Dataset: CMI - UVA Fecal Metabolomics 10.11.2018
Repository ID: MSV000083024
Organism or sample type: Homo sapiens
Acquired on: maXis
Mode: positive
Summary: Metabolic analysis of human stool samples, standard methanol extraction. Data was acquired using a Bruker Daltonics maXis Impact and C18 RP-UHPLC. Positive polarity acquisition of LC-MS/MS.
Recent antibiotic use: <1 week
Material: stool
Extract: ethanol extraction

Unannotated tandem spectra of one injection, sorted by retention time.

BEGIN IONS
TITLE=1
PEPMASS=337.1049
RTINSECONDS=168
86.0957 4
91.0529 5
99.0429 4
101.0592 3
139.0480 3
148.1121 4
158.0509 4
190.1228 4
192.0689 4
207.0606 5
222.0913 3
251.1190 4
279.1057 4
300.1419 3
319.1632 3
335.1555 3
335.2032 5
337.1082 100
END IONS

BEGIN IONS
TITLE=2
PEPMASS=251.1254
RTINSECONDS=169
116.0603 7
129.0682 14
146.0958 8
160.0836 7
163.1058 9
172.0869 11
173.1305 7
175.0864 17
204.1388 10
205.0869 9
218.0764 7
224.0207 10
230.0745 8
232.0926 7
236.0868 12
236.1278 10
249.1131 18
251.1288 100
END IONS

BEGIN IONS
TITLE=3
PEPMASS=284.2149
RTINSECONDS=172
79.0538 3
112.0860 100
113.0898 6
128.0683 6
172.0599 5
240.1947 5
266.1885 4
284.2126 4
END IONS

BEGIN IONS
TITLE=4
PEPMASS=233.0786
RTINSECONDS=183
105.0344 17
123.0417 21
130.0645 16
135.1213 14
142.0479 17
144.0782 14
151.1172 14
160.1140 17
164.0536 17
181.0013 14
193.0540 18
195.1125 14
197.1206 17
200.1019 17
203.0568 14
210.9649 13
222.0837 14
233.0797 100
END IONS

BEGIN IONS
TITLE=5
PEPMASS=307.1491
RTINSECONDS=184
84.9596 7
103.9637 4
105.0723 4
119.0313 4
133.1055 3
135.1143 5
137.0447 12
153.0393 8
161.1099 4
178.1439 4
250.1661 4
264.1548 4
265.0088 3
288.2020 5
291.2130 5
298.7259 4
305.1364 22
307.1502 100
END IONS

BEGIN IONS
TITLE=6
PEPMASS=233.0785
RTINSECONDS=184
86.9701 7
91.0541 6
105.0316 8
109.0647 5
123.0397 5
123.0809 5
142.1615 5
146.0676 9
157.1043 8
167.0242 6
168.0897 6
175.0705 6
189.0388 6
191.0735 6
197.0670 5
215.1072 6
215.1433 8
233.0798 100
END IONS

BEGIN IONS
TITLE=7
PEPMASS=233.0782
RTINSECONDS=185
81.0561 16
116.0049 16
120.0322 18
133.0455 16
137.0944 12
143.0034 15
148.1209 12
150.0603 15
173.0893 14
174.1695 15
176.0595 15
177.0721 16
189.0824 24
196.0811 18
197.0132 19
202.0640 12
203.0765 12
233.0820 100
END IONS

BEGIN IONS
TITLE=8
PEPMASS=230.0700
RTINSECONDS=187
77.0377 6
100.9901 4
105.0331 100
106.0358 17
117.0010 3
145.0175 5
149.0597 25
150.0627 29
160.9908 14
163.0265 10
179.0006 15
197.0121 21
207.0555 12
215.0222 20
225.0636 8
230.0703 19
END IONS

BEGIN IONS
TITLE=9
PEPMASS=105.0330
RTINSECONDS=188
77.0379 30
78.0412 1
95.0484 12
105.0334 100
END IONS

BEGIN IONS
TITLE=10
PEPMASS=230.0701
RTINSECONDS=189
100.9918 11
105.0330 100
106.0382 10
141.0567 6
145.0172 10
149.0592 62
150.0641 49
160.9897 19
163.0277 6
179.0008 7
197.0143 24
199.0618 6
207.0493 8
211.0790 12
212.1077 8
215.0203 23
225.0655 11
230.0688 44
END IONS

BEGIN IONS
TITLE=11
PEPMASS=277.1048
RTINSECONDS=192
83.0829 6
95.0479 8
98.0956 7
105.0322 23
137.0940 7
160.9916 15
161.1354 8
165.1342 6
185.0443 7
197.1276 7
201.0508 7
203.1705 7
204.0462 9
211.1581 8
230.0998 9
231.1815 6
247.9950 9
277.1071 100
END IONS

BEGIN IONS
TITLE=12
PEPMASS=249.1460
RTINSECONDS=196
85.0271 16
97.1049 13
127.0772 14
133.1003 21
141.0941 14
160.0549 14
171.1120 14
188.0955 14
189.1570 17
191.0692 16
201.0419 14
219.0785 12
224.0906 18
229.0741 16
231.1418 12
233.0858 17
247.0762 20
249.1449 100
END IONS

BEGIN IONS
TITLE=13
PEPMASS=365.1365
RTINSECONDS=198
99.0416 6
109.0636 7
120.0812 4
160.1141 8
162.0607 4
173.0948 6
179.0030 5
180.0915 7
243.1002 9
260.1216 5
264.0107 5
301.0975 5
314.0903 5
318.1685 4
346.1341 5
347.2259 8
363.1835 18
365.1370 100
END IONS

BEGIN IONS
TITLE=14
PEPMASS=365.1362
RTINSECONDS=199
116.9987 7
125.0591 7
177.0941 8
179.9502 6
180.1598 9
195.0903 7
211.1419 6
250.1537 6
252.1936 6
267.1607 10
309.1181 6
309.7100 7
337.1006 7
347.1546 6
349.2502 7
363.1777 15
363.2096 14
365.1376 100
END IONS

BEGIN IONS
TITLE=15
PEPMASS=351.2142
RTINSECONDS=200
79.0523 3
93.0688 2
105.0654 2
109.0985 3
140.0776 2
167.0668 2
169.1251 2
170.1089 2
206.0467 2
215.1082 2
215.1509 2
233.0085 2
291.1685 2
307.2040 3
333.1954 3
349.2012 10
349.2365 2
351.2160 100
END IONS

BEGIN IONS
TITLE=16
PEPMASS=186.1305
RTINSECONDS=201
81.0671 13
85.0653 22
90.9470 13
97.0455 13
99.0595 12
110.0360 21
127.0933 28
128.0955 11
137.0285 14
142.0935 11
143.9555 11
146.1088 13
163.1149 100
164.0714 11
169.0196 11
169.0941 18
169.1145 15
181.1259 32
END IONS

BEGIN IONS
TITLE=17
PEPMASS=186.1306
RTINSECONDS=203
75.0266 43
77.0033 14
81.0687 14
84.9571 36
90.0059 20
95.0838 16
97.0273 16
103.0533 13
107.0864 15
117.9712 14
121.0675 16
123.1142 14
127.0937 73
145.0177 15
145.1043 15
159.0712 29
163.1163 100
164.1154 16
END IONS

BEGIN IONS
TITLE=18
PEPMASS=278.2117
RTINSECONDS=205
100.9919 11
106.0665 24
120.0827 22
120.9605 10
133.0974 27
134.0977 15
138.0493 11
143.0581 11
149.0123 11
149.1335 13
160.9911 20
204.0359 10
205.0845 11
232.2082 28
233.2072 12
260.1990 66
261.2055 27
278.2126 100
END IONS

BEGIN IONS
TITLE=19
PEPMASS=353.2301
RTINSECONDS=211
81.0698 5
83.0473 5
118.0850 11
119.0858 7
121.0982 5
145.0997 9
149.0975 5
159.1156 5
183.1286 4
185.1316 5
199.1476 5
209.0515 4
227.1811 5
258.0994 4
265.0084 5
289.2363 5
351.2177 12
353.2307 100
END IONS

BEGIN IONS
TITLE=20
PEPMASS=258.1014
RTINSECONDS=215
105.0329 100
106.0352 18
112.9907 12
117.0008 16
117.0896 15
118.0941 14
160.9912 69
163.0749 84
164.0796 74
166.0585 14
179.0003 86
191.0621 13
197.0116 97
197.0821 54
206.0895 38
209.0662 14
215.0227 94
258.1031 30
END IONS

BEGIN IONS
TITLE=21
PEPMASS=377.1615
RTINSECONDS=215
105.0325 8
160.9908 17
179.0016 16
197.0118 15
197.0829 11
206.0875 6
209.0651 4
215.0218 12
258.1016 100
259.1022 4
295.0839 7
END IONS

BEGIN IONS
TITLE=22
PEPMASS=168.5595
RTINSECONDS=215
77.0392 8
87.0287 5
105.0333 100
106.0344 9
107.0830 5
109.0648 12
112.9898 15
113.0074 5
115.0060 5
128.9862 4
133.0103 6
135.0600 7
148.0465 6
151.0263 5
154.0580 5
157.0511 16
160.9899 4
166.0545 27
END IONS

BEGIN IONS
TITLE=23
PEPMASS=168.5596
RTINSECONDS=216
77.0387 5
84.9619 6
97.9936 6
105.0325 100
106.0377 12
110.9724 5
111.0054 6
113.9963 5
115.0071 6
126.0556 6
131.0071 12
141.0510 5
143.0207 5
149.0134 11
151.0927 8
160.9893 6
166.0618 7
167.0221 5
END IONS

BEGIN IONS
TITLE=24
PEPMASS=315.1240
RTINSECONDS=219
77.0392 4
85.0266 13
105.0334 22
149.0594 100
150.0619 4
158.1173 6
257.1752 6
END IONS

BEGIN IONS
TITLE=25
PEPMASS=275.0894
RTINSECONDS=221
91.0545 11
94.0630 11
95.0509 10
105.0377 18
110.1063 9
135.1187 17
144.0769 10
163.0479 11
165.0296 9
168.0976 9
174.1012 11
185.0442 11
201.0443 10
241.1253 18
248.0989 10
260.0305 9
273.1664 11
275.0870 100
END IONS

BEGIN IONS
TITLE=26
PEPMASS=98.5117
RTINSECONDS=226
85.0222 40
87.0064 60
91.0238 48
96.0065 100
END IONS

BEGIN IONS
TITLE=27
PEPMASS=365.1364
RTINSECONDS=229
80.0222 5
107.0860 6
109.0604 5
132.0844 6
165.0028 6
179.0045 7
193.0821 8
207.1056 7
243.1046 9
275.0606 5
297.6922 6
317.2052 5
327.1970 5
345.1736 12
346.1732 6
346.2750 7
347.2720 7
365.1361 100
END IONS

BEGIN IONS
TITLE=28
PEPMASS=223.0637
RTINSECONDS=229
105.0337 20
110.9747 14
121.0988 14
123.9869 13
131.0529 14
146.0932 12
151.0224 19
151.1333 12
158.0110 12
160.9518 12
162.9685 12
164.9920 23
191.0030 100
196.0626 14
207.0307 75
209.0127 59
210.0097 27
223.0605 63
END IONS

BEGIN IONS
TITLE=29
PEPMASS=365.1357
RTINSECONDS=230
95.0453 5
107.0909 6
109.0992 7
167.0710 10
183.1092 5
197.0176 7
204.1714 7
233.0721 6
280.1717 6
298.1947 5
341.0928 6
346.2765 16
347.2790 9
363.1769 10
363.2162 6
363.2408 6
363.2718 5
365.1378 100
END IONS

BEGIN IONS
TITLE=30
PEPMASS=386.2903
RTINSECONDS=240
79.0582 4
81.0686 11
83.0848 6
95.0841 24
105.0428 5
105.0686 40
109.1002 7
121.0653 4
129.0526 7
165.1598 6
177.0229 5
183.0994 4
183.1746 18
244.9839 5
245.0678 4
253.1545 5
313.2121 5
386.2914 100
END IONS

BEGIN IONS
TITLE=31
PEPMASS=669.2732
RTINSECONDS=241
83.0465 6
125.0939 5
143.0849 8
152.0644 6
169.1003 7
183.1154 7
194.1049 5
227.1407 9
249.1147 5
258.1485 5
259.0786 5
358.2122 7
366.1018 5
412.2914 5
609.2523 7
610.2541 5
666.4399 5
669.2750 100
END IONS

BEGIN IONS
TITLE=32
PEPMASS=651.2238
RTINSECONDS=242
95.0485 5
105.0736 6
132.1347 5
153.0209 8
267.1558 7
307.2058 5
309.2011 6
317.1995 6
329.1486 5
335.2226 12
337.1051 100
338.1096 19
339.1124 9
383.1742 9
409.1654 26
410.1670 30
411.1653 6
648.3864 6
END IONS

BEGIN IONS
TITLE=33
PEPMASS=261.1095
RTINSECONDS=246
81.0665 5
89.0246 21
98.0176 5
113.0599 4
123.0774 4
145.0870 4
148.0794 4
155.0477 5
163.0747 4
163.0944 5
172.0582 6
180.1329 4
182.0863 4
197.1028 5
213.1043 6
222.1089 5
223.9564 7
261.1110 100
END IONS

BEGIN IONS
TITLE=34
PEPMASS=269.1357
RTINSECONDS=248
77.0403 6
79.0561 6
81.0693 12
83.0857 7
93.0703 10
95.0368 6
107.0503 6
107.0859 12
110.9756 6
115.0537 7
129.0694 7
149.0648 7
164.0643 6
229.1125 6
242.2882 7
257.0405 9
259.1362 7
269.1373 100
END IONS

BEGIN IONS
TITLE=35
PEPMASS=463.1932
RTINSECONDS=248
121.0312 4
125.0958 5
127.1115 6
129.0558 5
131.1190 4
135.0806 4
151.1125 7
167.1059 4
215.0333 4
229.0724 6
253.0919 6
265.1389 4
317.1760 5
347.1263 5
365.3247 5
461.2946 5
461.3326 6
463.1917 100
END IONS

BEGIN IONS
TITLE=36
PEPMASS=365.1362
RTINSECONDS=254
107.0834 10
121.1034 7
135.0174 10
154.0609 6
166.1245 7
195.0646 6
204.0747 7
205.0829 7
223.0248 5
247.1494 7
284.1671 7
315.1899 6
321.1689 9
327.2668 7
328.1938 8
337.2057 7
341.1047 10
365.1405 100
END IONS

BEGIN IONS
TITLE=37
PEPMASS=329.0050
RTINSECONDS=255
98.9835 100
149.0584 21
174.9917 18
176.9886 6
END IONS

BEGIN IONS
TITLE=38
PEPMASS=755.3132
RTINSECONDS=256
105.0703 9
130.0735 7
147.0808 7
158.1032 6
167.1064 6
209.1317 7
234.9987 14
278.0420 8
299.1428 7
346.9374 12
395.1805 11
433.1297 7
462.1785 7
515.2160 9
575.2505 7
635.2602 8
753.5348 8
755.3070 100
END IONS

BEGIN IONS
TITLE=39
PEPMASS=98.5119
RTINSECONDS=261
86.0060 36
87.0050 86
96.0097 100
END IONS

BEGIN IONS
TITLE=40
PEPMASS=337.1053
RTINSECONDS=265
111.0444 1
123.1180 1
137.0267 1
145.1027 2
149.1349 1
153.0883 1
163.0719 1
165.0485 1
165.1510 1
169.1028 1
209.0325 1
222.0723 1
262.0724 1
271.1821 1
297.0420 1
335.1806 1
335.2192 13
337.1052 100
END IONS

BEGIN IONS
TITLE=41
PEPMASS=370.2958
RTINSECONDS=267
83.0865 4
85.0284 56
95.0848 5
97.0623 4
105.0720 4
121.1030 3
151.1149 3
180.9902 6
191.1787 5
192.1800 3
209.1891 4
213.1708 3
239.0542 4
268.2687 3
311.2239 17
312.2280 7
355.2681 6
370.2967 100
END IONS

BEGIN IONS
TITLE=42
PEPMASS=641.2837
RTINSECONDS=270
109.1019 8
125.0978 11
191.1056 7
195.0339 7
209.0480 13
227.0580 45
227.1263 36
228.1325 11
245.0689 53
263.0790 22
265.1491 9
267.1199 7
285.0959 7
301.0993 27
337.0992 18
363.1424 8
453.1754 10
641.2867 100
END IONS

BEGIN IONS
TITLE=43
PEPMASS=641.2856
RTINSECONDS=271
125.0939 12
143.1048 9
163.0437 9
171.1030 22
197.0100 10
209.0500 19
221.0955 12
221.1391 10
227.0571 48
227.1264 55
245.0760 27
263.0815 25
301.0923 11
379.1724 9
401.2249 9
453.1766 9
471.1896 27
641.2867 100
END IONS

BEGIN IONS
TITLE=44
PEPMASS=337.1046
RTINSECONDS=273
335.1755 3
335.2193 53
337.1061 100
END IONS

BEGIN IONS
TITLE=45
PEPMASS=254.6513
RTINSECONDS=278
98.9761 16
105.0332 30
107.0836 19
109.1032 17
114.9477 17
135.1171 28
144.0605 17
147.0115 18
149.1275 19
153.0182 27
163.0758 27
175.0193 28
180.1161 17
192.0095 20
216.1214 19
225.1105 21
225.1397 19
234.1333 100
END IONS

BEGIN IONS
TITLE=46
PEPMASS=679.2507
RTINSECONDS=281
119.0892 4
144.0773 4
168.1041 4
191.1050 4
197.0101 5
235.0978 4
241.1582 5
248.1304 4
267.0571 7
273.0814 4
337.1072 78
338.1030 9
365.1363 100
365.1954 5
366.1381 26
407.0635 5
498.3855 4
677.4431 5
END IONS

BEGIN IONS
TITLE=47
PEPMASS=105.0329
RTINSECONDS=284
77.0380 38
78.0415 1
95.0487 14
105.0333 100
END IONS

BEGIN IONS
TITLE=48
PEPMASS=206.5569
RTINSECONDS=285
77.0377 18
83.0478 5
83.0628 4
94.0040 5
105.0337 100
132.9720 4
135.1170 3
147.9814 5
150.1272 4
150.9811 10
152.0691 6
160.9913 13
161.9918 4
165.9906 3
177.0039 4
179.0027 17
180.0045 3
197.0119 31
END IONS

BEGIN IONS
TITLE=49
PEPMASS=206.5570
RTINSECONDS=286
95.0482 6
105.0330 100
106.0360 7
160.9903 6
178.9991 11
195.0518 6
197.0169 8
END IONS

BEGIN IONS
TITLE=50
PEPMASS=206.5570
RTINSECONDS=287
105.0326 100
106.0366 7
117.0012 5
160.9904 6
179.0009 8
184.0061 4
197.0135 14
204.0574 5
END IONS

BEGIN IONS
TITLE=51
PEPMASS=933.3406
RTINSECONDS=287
149.0597 13
160.9902 24
179.0019 22
197.0129 17
215.0234 10
285.0652 7
337.1039 6
345.0638 7
371.0836 16
389.0892 8
451.0390 20
469.0477 44
470.0501 10
619.2248 100
620.2271 36
621.2312 11
637.2355 11
638.2352 6
END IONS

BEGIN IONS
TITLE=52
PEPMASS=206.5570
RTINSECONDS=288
77.0371 4
78.0426 4
81.0328 4
95.0488 4
95.0858 3
105.0332 100
106.0353 7
107.0382 4
133.1035 4
138.1298 5
155.1044 5
160.9924 5
178.1040 4
178.9995 9
186.1031 4
195.0477 4
196.0316 3
197.0125 20
END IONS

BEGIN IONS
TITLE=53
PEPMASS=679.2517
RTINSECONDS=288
149.0610 8
309.0414 3
337.1064 53
338.1064 9
365.1367 100
366.1399 21
619.2231 14
620.2230 4
635.1973 3
END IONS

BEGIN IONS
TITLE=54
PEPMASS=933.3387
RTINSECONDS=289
149.0598 19
160.9879 18
179.0012 9
197.0135 12
250.0446 7
309.0448 6
371.0842 10
389.0988 10
451.0418 27
469.0499 49
470.0516 12
473.0314 8
619.2251 100
620.2263 23
621.2275 8
637.2490 7
638.2340 7
667.3087 8
END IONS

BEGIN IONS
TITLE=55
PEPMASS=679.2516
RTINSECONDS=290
79.0526 7
105.0336 5
160.9917 7
178.9983 8
179.0684 7
187.0046 6
197.0074 6
214.9281 5
215.0214 6
337.1071 80
338.1082 19
365.0967 10
365.1375 100
366.1388 37
367.1423 5
619.2253 10
620.2113 8
620.2686 6
END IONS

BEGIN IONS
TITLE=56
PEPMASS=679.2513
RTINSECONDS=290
95.0887 3
149.0615 7
151.1156 6
160.9887 6
163.0595 9
163.1493 5
195.1591 3
221.0420 3
263.2411 9
300.0262 4
313.0346 3
337.1058 40
338.1107 14
345.0591 3
365.1357 100
366.1448 19
425.2241 4
619.2244 10
END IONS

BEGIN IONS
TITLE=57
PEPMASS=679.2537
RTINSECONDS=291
85.0266 5
119.0823 5
143.0825 4
179.0058 5
189.1646 6
227.1267 4
245.2238 7
263.2336 21
337.0642 4
337.1057 53
337.2584 6
338.1233 6
365.1347 100
366.1371 12
367.1488 5
511.2742 4
662.4260 4
677.4146 4
END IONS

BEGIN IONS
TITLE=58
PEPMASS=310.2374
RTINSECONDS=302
83.0503 30
86.9721 23
98.9874 20
99.0808 19
141.0245 19
147.9809 18
164.1045 33
192.1396 48
217.1904 21
286.2191 22
290.2178 23
291.2182 40
292.2202 26
293.2119 21
294.2227 37
295.2195 23
308.2243 29
310.2404 100
END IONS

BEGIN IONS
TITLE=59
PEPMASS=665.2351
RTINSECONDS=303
89.0616 6
337.1028 68
338.1093 12
339.1159 6
351.0636 4
351.1201 100
352.0743 3
352.1244 18
353.1191 5
END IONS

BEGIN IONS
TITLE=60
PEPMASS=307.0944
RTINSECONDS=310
86.0969 18
103.0512 18
105.0322 47
106.0664 17
107.0920 22
129.0230 33
136.9304 15
147.0366 17
159.0640 15
163.0765 37
165.0882 39
177.1322 16
192.9551 16
216.0869 18
266.1538 18
283.0253 26
291.1925 19
307.0955 100
END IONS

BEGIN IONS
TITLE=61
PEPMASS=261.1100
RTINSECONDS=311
126.0205 4
130.0687 8
132.9748 11
159.1212 8
164.0938 11
175.1072 16
176.0364 7
178.9932 11
184.9651 10
197.0461 8
197.2261 13
207.1103 9
261.1118 100
END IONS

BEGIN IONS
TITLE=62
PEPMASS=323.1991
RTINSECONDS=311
137.0000 100
155.0092 13
165.0738 3
193.0635 5
211.0727 14
251.0588 3
267.1380 6
296.1346 3
321.2387 5
END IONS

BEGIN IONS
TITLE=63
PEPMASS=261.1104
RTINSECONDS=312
109.0645 8
139.0739 9
148.1219 9
158.0873 7
161.1312 11
163.1150 10
164.9650 5
171.0514 9
177.0986 16
209.0988 7
222.0847 5
222.1387 11
223.0684 10
261.1111 100
END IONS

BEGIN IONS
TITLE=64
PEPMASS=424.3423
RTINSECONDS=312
83.0847 7
85.0270 48
86.0957 12
104.1080 11
121.1019 8
144.1049 8
170.0771 8
173.1327 7
236.9807 6
247.1099 6
263.2449 6
265.2531 10
277.2209 7
318.3453 7
326.2637 9
405.2713 7
421.7654 8
424.3463 100
END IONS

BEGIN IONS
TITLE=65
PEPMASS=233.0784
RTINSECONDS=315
77.0382 8
81.0685 6
84.9599 10
105.0326 100
117.0026 10
137.1365 6
160.9886 24
163.0757 8
180.0025 6
193.0925 6
197.0141 35
209.0634 24
214.9226 5
215.0221 56
218.0689 11
219.0354 6
227.0972 6
233.0795 60
END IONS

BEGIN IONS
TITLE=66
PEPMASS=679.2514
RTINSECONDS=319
337.1049 100
338.1094 19
365.1370 51
366.1422 13
END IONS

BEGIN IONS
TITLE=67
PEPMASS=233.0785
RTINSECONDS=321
77.0344 19
91.0550 14
98.0229 11
98.9775 20
105.0320 50
107.0629 15
109.0237 19
121.0653 15
121.0901 14
135.9242 12
145.1025 15
163.0782 11
170.9871 15
173.0123 17
184.0021 18
204.1149 13
215.0170 19
233.0798 100
END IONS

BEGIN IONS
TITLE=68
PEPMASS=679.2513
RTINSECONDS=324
319.1933 4
337.1044 74
337.2072 6
338.1110 9
365.1367 100
366.1410 22
676.4012 7
676.8942 3
END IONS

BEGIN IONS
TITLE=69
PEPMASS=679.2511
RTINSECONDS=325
163.0731 3
319.1958 12
333.1785 4
337.1042 50
337.2044 15
338.1111 7
338.2109 3
355.2139 9
365.0446 3
365.1360 100
366.1379 18
676.3267 5
676.3948 3
677.3506 4
END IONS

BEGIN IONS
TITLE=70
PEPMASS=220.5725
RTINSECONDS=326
78.0415 4
105.0334 100
106.0343 7
131.9781 4
146.0725 4
147.9824 3
155.9925 3
160.9903 12
161.0943 12
162.0946 5
163.0745 19
178.9415 4
179.0006 18
185.0819 4
189.0469 3
197.0121 22
215.0226 25
216.0177 4
END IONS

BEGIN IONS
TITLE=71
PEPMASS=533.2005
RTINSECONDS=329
77.0381 3
105.0328 55
106.0363 4
149.0590 4
160.9910 12
163.0748 36
164.0785 4
179.0016 10
197.0117 11
215.0230 9
301.1100 25
362.1273 100
363.1305 12
381.1000 4
399.1126 6
503.1371 18
504.1403 6
521.1440 6
END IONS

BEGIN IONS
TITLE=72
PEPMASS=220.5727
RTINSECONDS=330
77.0382 16
81.0333 4
105.0327 100
106.0357 12
123.0774 3
147.0389 4
150.9819 4
154.9682 4
163.0732 18
164.0785 4
179.0005 13
189.0144 3
194.0202 6
197.0111 31
215.0212 26
END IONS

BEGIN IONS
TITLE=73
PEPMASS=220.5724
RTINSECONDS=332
105.0324 100
106.0374 7
126.9825 4
132.9761 4
134.9914 7
160.9962 4
163.0757 23
167.0424 7
168.9966 4
171.9967 4
175.0152 5
176.0141 11
179.0016 25
182.9773 4
195.0088 4
197.0132 24
198.9610 4
215.0207 12
END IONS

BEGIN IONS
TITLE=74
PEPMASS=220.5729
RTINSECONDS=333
77.0385 8
81.0331 4
95.0492 4
105.0332 100
106.0375 10
150.9783 4
153.9936 3
160.9907 17
163.0756 16
179.0040 16
197.0088 18
209.0651 8
215.0196 9
218.0702 9
END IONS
